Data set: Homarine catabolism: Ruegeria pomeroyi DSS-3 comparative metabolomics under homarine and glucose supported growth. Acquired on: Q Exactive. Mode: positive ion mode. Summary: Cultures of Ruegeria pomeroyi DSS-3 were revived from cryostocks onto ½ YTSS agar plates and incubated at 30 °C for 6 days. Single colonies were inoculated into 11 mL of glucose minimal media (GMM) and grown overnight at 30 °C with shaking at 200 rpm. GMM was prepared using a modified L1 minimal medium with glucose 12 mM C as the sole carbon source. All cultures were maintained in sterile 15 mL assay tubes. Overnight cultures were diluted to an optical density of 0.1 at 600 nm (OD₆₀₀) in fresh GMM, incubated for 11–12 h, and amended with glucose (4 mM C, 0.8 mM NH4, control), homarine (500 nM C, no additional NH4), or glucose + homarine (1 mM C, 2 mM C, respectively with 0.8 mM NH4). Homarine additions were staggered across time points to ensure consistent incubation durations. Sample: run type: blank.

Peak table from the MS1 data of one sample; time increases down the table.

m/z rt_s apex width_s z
128.143 513 2.4e4 19 -
144.138 513 1.4e4 10 -
165.924 514 4.0e4 29 -
150.091 514 1.4e4 19 -
167.922 515 3.9e4 24 -
140.871 515 3.9e4 24 -
105.068 515 2.0e4 12 -
274.932 515 1.8e4 25 -
162.009 515 1.6e4 20 -
96.056 515 1.4e4 28 -
62.983 516 3.2e4 19 -
198.124 516 1.6e4 25 -
332.186 516 1.4e4 44 -
422.845 516 1.4e4 15 -
441.889 516 1.3e4 14 -
277.137 517 5.5e4 15 -
90.056 517 4.2e4 26 -
244.093 517 4.0e4 12 -
176.092 517 3.0e4 29 -
342.202 517 2.4e4 28 -
469.938 517 2.4e4 36 -
243.134 517 2.0e4 28 -
188.032 517 1.8e4 14 -
214.144 517 1.4e4 7 -
121.076 517 1.4e4 35 -
131.163 518 1.3e5 39 -
60.058 518 1.2e5 8 -
299.119 518 8.5e4 14 -
138.091 518 7.0e4 9 -
337.983 518 5.5e4 21 -
128.954 518 3.3e4 9 -
474.894 518 2.5e4 38 -
96.081 518 2.2e4 113 -
133.061 518 2.2e4 62 -
439.891 518 1.9e4 21 -
167.107 518 1.3e4 6 -
261.121 519 8.6e4 18 1
136.971 519 2.9e4 51 -
250.178 519 1.8e4 18 -
356.881 519 1.6e4 9 -
493.327 519 1.4e4 8 -
182.048 520 3.6e4 15 -
266.100 520 3.1e4 11 -
397.270 520 2.4e4 11 -
445.165 520 2.0e4 24 -
121.040 520 1.5e4 26 -
182.118 520 1.5e4 47 -
216.067 520 1.5e4 19 -
250.051 521 7.6e4 34 -
316.188 521 4.9e4 11 -
138.969 521 3.5e4 44 -
60.067 521 2.3e4 22 -
105.068 521 2.2e4 13 -
162.128 521 1.9e4 31 -
186.113 521 1.8e4 47 -
174.113 521 1.5e4 25 -
98.091 521 1.3e4 41 -
213.107 522 8.8e4 13 -
178.033 522 4.5e4 12 -
400.888 522 4.4e4 29 -
278.903 522 3.3e4 11 -
336.326 522 3.2e4 92 -
86.097 522 2.5e4 25 -
108.058 522 2.1e4 7 -
400.244 522 2.0e4 10 -
213.123 522 1.7e4 20 -
95.019 522 1.6e4 13 -
180.044 523 6.8e4 20 -
97.992 523 6.1e4 46 -
126.103 523 3.8e4 26 -
154.556 523 2.9e4 11 -
185.076 523 2.4e4 14 -
155.555 523 2.3e4 15 -
227.291 523 2.0e4 30 -
189.123 523 1.9e4 44 -
140.037 523 1.9e4 17 -
218.937 523 1.7e4 8 -
275.104 523 1.6e4 18 -
420.332 523 1.4e4 59 -
113.033 524 8.3e4 13 -
176.039 524 7.8e4 14 -
79.125 524 5.7e4 24 -
138.055 524 4.7e4 18 -
128.144 524 3.7e4 26 -
137.107 524 2.0e4 6 -
128.107 524 1.9e4 39 -
170.129 524 1.8e4 19 -
256.227 524 1.8e4 35 -
97.065 524 1.7e4 92 -
183.102 524 1.7e4 87 -
196.081 525 6.6e4 13 -
216.107 525 6.1e4 16 -
145.097 525 4.9e4 15 -
280.183 525 4.0e4 15 -
151.087 525 2.0e4 14 -
100.087 525 1.6e4 12 -
222.149 525 1.5e4 17 -
140.055 525 1.4e4 8 -
98.091 525 1.3e4 9 -
115.087 525 1.3e4 30 -
156.038 526 9.5e4 14 -
200.112 526 9.3e4 17 -
199.018 526 8.2e4 13 -
164.067 526 5.7e4 73 -
123.041 526 4.8e4 43 -
167.163 526 3.7e4 21 -
176.033 526 3.4e4 13 -
243.207 526 2.5e4 79 -
204.114 526 2.1e4 22 -
179.126 526 1.8e4 18 -
192.175 526 1.8e4 81 -
226.053 526 1.6e4 14 -
214.992 526 1.6e4 7 -
197.129 526 1.4e4 28 -
152.057 527 7.6e4 15 -
249.196 527 5.9e4 49 -
141.001 527 4.0e4 37 -
347.057 527 2.9e4 9 -
349.994 527 2.7e4 18 -
352.260 527 2.0e4 67 -
155.118 527 1.9e4 20 -
366.142 527 1.7e4 15 -
114.055 527 1.7e4 48 -
228.144 527 1.5e4 7 -
60.058 528 1.3e5 39 -
388.124 528 3.4e4 9 -
198.185 528 2.4e4 74 -
330.086 528 2.2e4 9 -
133.064 528 2.1e4 81 -
199.169 528 1.9e4 45 -
140.959 528 1.9e4 13 -
288.290 528 1.8e4 90 -
164.107 528 1.7e4 11 -
96.056 528 1.6e4 16 -
275.175 528 1.5e4 36 -
547.915 528 1.4e4 9 -
81.045 529 1.2e5 90 -
318.164 529 6.4e4 20 -
96.922 529 4.2e4 19 -
172.097 529 3.1e4 29 -
173.129 529 2.6e4 27 -
115.123 529 2.6e4 41 -
478.865 529 2.3e4 23 -
332.186 529 1.8e4 39 -
61.062 529 1.5e4 10 -
198.149 529 3.6e4 144 -
247.166 529 1.5e4 10 -
82.946 530 5.7e4 22 -
211.169 530 2.3e4 53 -
138.907 530 1.9e4 13 -
98.919 530 1.4e4 13 -
170.100 531 2.9e4 27 -
552.871 531 2.2e4 31 -
127.050 531 1.9e4 40 -
316.285 531 1.6e4 28 -
367.094 531 1.6e4 10 -
409.950 531 1.6e4 10 -
136.087 531 1.4e4 7 -
244.264 531 1.4e4 37 -
292.036 532 8.0e4 17 -
117.114 532 7.0e4 20 -
153.090 532 6.2e4 18 -
261.145 532 4.4e4 27 -
106.053 532 3.6e4 33 -
351.991 532 3.1e4 12 -
162.076 532 2.7e4 77 -
148.035 532 2.5e4 14 -
155.087 532 2.4e4 7 -
308.010 532 1.8e4 9 -
330.264 532 1.6e4 4 -
121.975 532 1.5e4 17 -
224.100 532 1.4e4 9 -
407.953 532 1.4e4 9 -
244.118 533 4.6e4 78 -
294.033 533 3.5e4 17 -
94.046 533 1.6e4 27 -
400.244 533 1.6e4 23 -
370.156 533 1.5e4 14 -
99.092 533 1.4e4 32 -
142.117 533 1.3e4 9 -
243.060 534 1.1e5 9 -
295.129 534 1.4e4 11 -
356.119 534 1.4e4 8 -
191.999 535 2.1e4 9 -
149.060 535 2.0e4 35 -
720.980 535 1.7e4 6 -
195.088 536 2.8e4 26 -
228.083 536 2.6e4 12 -
722.977 536 1.5e4 10 -
226.108 537 3.5e4 35 -
129.102 537 2.5e4 20 -
284.295 537 1.4e4 16 -
735.993 537 1.3e4 10 -
256.264 538 3.9e4 104 -
263.158 538 2.0e4 13 -
360.180 538 1.5e4 10 -
138.091 539 8.0e4 69 -
257.097 539 5.5e4 15 -
116.046 539 2.0e4 12 -
716.543 539 1.8e4 7 -
167.107 539 1.4e4 40 -
142.080 540 1.9e4 10 -
168.069 540 1.8e4 43 -
394.353 540 1.4e4 18 -
315.158 540 1.3e4 16 -
206.102 541 4.0e4 13 -
271.137 541 2.4e4 22 -
148.039 541 1.4e4 20 -
98.091 542 1.8e4 16 -
228.232 542 1.6e4 20 -
189.139 542 1.4e4 19 -
333.169 544 2.1e4 12 -
150.092 544 1.4e4 21 -
140.107 544 1.4e4 10 -
257.150 544 1.4e4 13 -
86.097 545 1.4e4 13 -
235.115 546 5.3e4 14 -
98.985 546 3.2e4 29 -
185.128 546 1.8e4 35 -
188.078 546 1.6e4 12 -
269.976 546 1.5e4 17 -
224.100 546 1.5e4 10 -
108.058 546 1.4e4 10 -
112.062 548 3.3e4 13 -
96.056 548 1.8e4 23 -
140.011 548 1.7e4 40 -
199.181 548 1.6e4 34 -
680.480 548 1.4e4 20 -
217.104 549 1.2e5 15 -
106.050 549 1.6e4 24 -
311.233 549 1.5e4 5 -
384.359 549 1.5e4 9 -
318.939 549 1.3e4 10 -
214.099 550 4.7e4 11 -
149.117 550 1.3e4 16 -
143.082 552 1.1e5 14 -
224.128 553 3.0e4 17 -
168.123 553 1.4e4 22 -
151.087 553 1.4e4 28 -
115.095 554 1.6e4 41 -
142.117 554 1.4e4 11 -
391.961 555 3.7e4 30 -
180.102 555 1.6e4 29 -
158.981 556 2.1e4 27 -
349.169 557 2.4e4 19 -
111.081 557 1.9e4 86 -
120.095 557 1.8e4 10 -
218.212 557 1.6e4 29 -
164.136 558 2.0e4 27 -
134.097 559 1.8e4 33 -
475.297 559 1.5e4 28 -
390.195 559 1.5e4 17 -
312.987 560 2.4e4 13 -
127.062 560 1.4e4 22 -
155.118 562 1.4e4 22 -
735.994 563 2.7e4 49 -
124.112 563 2.4e4 17 -
210.058 563 1.5e4 7 -
61.049 564 4.6e4 30 -
116.071 565 9.1e4 20 -
73.066 565 2.2e4 38 -
65.027 565 1.5e4 16 -
61.062 565 2.3e4 17 -
201.092 566 4.3e4 12 -
75.097 566 2.6e4 10 -
269.976 566 1.4e4 5 -
76.103 567 6.9e4 15 -
130.050 567 6.2e4 6 -
120.096 567 2.4e4 11 -
246.243 567 1.4e4 12 -
152.057 568 2.0e4 17 -
659.063 568 1.5e4 7 -
218.211 568 1.4e4 7 -
152.071 568 1.4e4 7 -
504.013 569 2.1e4 5 -
173.129 569 1.9e4 6 -
143.154 569 1.6e4 10 -
182.081 570 1.7e4 7 -
165.147 570 1.5e4 16 -
607.560 571 2.8e4 6 -
284.099 571 2.0e4 14 -
134.097 571 1.9e4 16 -
145.097 571 1.4e4 9 -
106.053 572 3.8e4 11 -
869.080 572 3.0e4 29 -
661.061 572 2.7e4 30 -
345.003 572 2.4e4 27 -
198.128 572 2.3e4 37 -
152.107 572 1.7e4 28 -
222.149 572 1.4e4 12 -
873.573 573 3.1e4 22 -
554.536 573 3.0e4 21 -
733.996 573 2.8e4 49 -
368.546 573 2.5e4 9 -
96.056 573 2.1e4 7 -
103.087 573 1.8e4 20 -
119.084 573 1.5e4 10 -
61.041 574 1.3e5 8 -
877.069 574 9.4e4 26 1
341.045 574 7.1e4 30 -
821.070 574 5.1e4 23 -
286.045 574 2.1e4 7 -
792.573 574 2.0e4 7 -
556.554 574 2.0e4 32 -
230.047 574 1.9e4 22 -
178.041 574 1.4e4 5 -
741.565 575 4.2e4 30 -
343.006 575 3.5e4 41 -
602.068 575 2.8e4 7 -
158.981 575 2.7e4 36 -
133.063 575 2.1e4 9 -
67.030 575 2.1e4 14 -
277.137 576 8.7e4 16 -
363.553 576 5.2e4 14 -
738.569 576 5.0e4 21 -
874.571 576 3.3e4 7 -
309.551 576 3.3e4 11 -
605.563 576 3.2e4 28 -
556.534 576 3.1e4 10 -
722.051 576 3.1e4 36 -
582.556 576 2.9e4 12 -
420.051 576 2.6e4 7 -
167.154 576 2.5e4 80 -
507.046 576 2.2e4 36 -
743.563 576 2.0e4 7 -
122.547 576 1.9e4 21 -
151.087 576 1.5e4 6 -
473.554 577 6.8e4 26 -
227.287 577 2.2e4 5 -
88.051 577 1.8e4 6 -
192.175 578 2.0e4 35 -
720.019 579 1.1e5 49 -
312.547 579 9.7e4 32 -
91.030 579 8.0e4 190 -
554.557 579 7.0e4 28 -
470.558 579 4.7e4 31 -
232.044 579 3.0e4 29 -
183.996 579 2.9e4 47 -
475.551 579 2.6e4 21 -
343.042 579 1.6e4 16 -
169.072 579 6.1e4 16 -
270.148 579 5.3e4 34 -
581.557 579 4.1e4 21 -
716.562 579 4.1e4 7 -
817.075 579 3.9e4 21 -
504.013 579 2.7e4 7 -
528.554 579 2.6e4 12 -
142.123 579 2.0e4 4 -
341.009 579 1.7e4 13 -
124.076 579 1.7e4 14 -
108.057 579 1.6e4 21 -
84.045 580 1.2e5 14 -
416.556 580 6.6e4 9 -
141.001 580 5.4e4 65 -
714.564 580 5.0e4 15 -
71.038 580 4.9e4 32 -
525.559 580 4.9e4 12 -
162.089 580 3.9e4 11 -
239.069 580 3.9e4 13 -
242.223 580 3.7e4 43 -
601.069 580 3.6e4 32 -
93.045 580 3.0e4 64 -
211.984 580 2.7e4 55 -
794.568 580 2.3e4 8 -
179.126 580 2.2e4 49 -
116.107 580 1.7e4 7 -
870.079 581 7.2e4 29 -
526.557 581 5.9e4 18 -
580.559 581 5.9e4 18 -
551.561 581 5.4e4 27 -
711.570 581 3.7e4 27 -
171.076 581 3.1e4 13 -
823.067 581 3.0e4 35 -
875.570 581 2.9e4 25 -
73.035 581 2.9e4 15 -
550.563 581 2.9e4 26 -
123.081 581 2.4e4 45 -
178.041 581 2.0e4 15 -
237.196 581 2.0e4 11 -
725.049 581 1.9e4 21 -
718.022 582 1.2e5 54 -
115.087 582 1.2e5 13 -
553.559 582 8.4e4 26 -
313.546 582 6.7e4 31 -
93.022 582 6.2e4 17 -
474.553 582 4.6e4 18 -
527.555 582 3.5e4 20 -
872.575 582 3.3e4 25 -
523.562 582 3.1e4 12 -
117.114 582 1.6e4 10 -
739.568 583 6.5e4 9 -
498.058 583 6.2e4 16 -
712.567 583 5.4e4 16 -
548.066 583 3.6e4 18 -
576.564 583 2.7e4 21 -
793.570 583 2.2e4 11 -
162.128 583 1.8e4 15 -
89.072 583 1.3e4 13 -
344.041 584 7.8e4 36 -
289.041 584 7.2e4 34 -
